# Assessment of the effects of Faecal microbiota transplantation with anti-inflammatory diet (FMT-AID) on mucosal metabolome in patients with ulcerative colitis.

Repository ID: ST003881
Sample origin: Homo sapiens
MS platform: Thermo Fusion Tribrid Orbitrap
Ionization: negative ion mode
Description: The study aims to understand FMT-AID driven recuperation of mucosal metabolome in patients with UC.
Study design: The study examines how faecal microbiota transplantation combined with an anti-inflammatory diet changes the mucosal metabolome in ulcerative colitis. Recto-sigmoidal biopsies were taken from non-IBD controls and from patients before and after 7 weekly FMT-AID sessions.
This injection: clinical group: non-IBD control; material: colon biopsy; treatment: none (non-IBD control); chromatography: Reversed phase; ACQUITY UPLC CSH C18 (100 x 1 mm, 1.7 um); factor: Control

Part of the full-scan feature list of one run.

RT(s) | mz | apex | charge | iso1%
393 | 146.9611 | 5.0e4 | - | -
393 | 176.9603 | 1.8e4 | - | -
393 | 438.5667 | 1.4e4 | - | -
393 | 193.9519 | 1.1e4 | - | -
393 | 171.9469 | 9.8e3 | - | -
393 | 89.0265 | 7.3e3 | - | -
393 | 327.8593 | 6.9e3 | - | -
393 | 286.9085 | 6.7e3 | - | -
395 | 421.0132 | 3.2e4 | - | -
395 | 206.9727 | 3.0e4 | - | -
395 | 438.0033 | 2.8e4 | - | -
395 | 444.1892 | 1.5e4 | - | -
395 | 758.8697 | 1.5e4 | 2 | 93
395 | 259.9339 | 1.1e4 | - | -
395 | 286.1775 | 9.2e3 | - | -
395 | 294.0621 | 8.9e3 | - | -
395 | 172.9579 | 8.6e3 | - | -
395 | 73.0293 | 8.4e3 | - | -
395 | 212.9976 | 8.3e3 | - | -
395 | 312.1568 | 7.1e3 | - | -
395 | 299.9244 | 7.0e3 | - | -
395 | 316.1881 | 6.8e3 | - | -
395 | 164.0716 | 6.2e3 | - | -
395 | 248.0203 | 6.2e3 | - | -
395 | 234.9118 | 5.4e3 | - | -
397 | 142.9248 | 1.0e4 | - | -
397 | 431.2336 | 9.7e3 | - | -
397 | 90.7730 | 8.0e3 | - | -
397 | 91.2349 | 7.5e3 | - | -
397 | 150.9809 | 6.8e3 | - | -
397 | 277.8770 | 6.6e3 | - | -
397 | 208.9346 | 6.5e3 | - | -
397 | 190.9460 | 6.3e3 | - | -
398 | 91.0131 | 4.1e4 | - | -
398 | 195.9891 | 8.2e3 | - | -
398 | 143.9352 | 7.5e3 | - | -
398 | 156.8947 | 5.8e3 | - | -
400 | 389.0410 | 4.0e4 | - | -
400 | 650.7917 | 1.9e4 | - | -
400 | 406.0312 | 1.5e4 | - | -
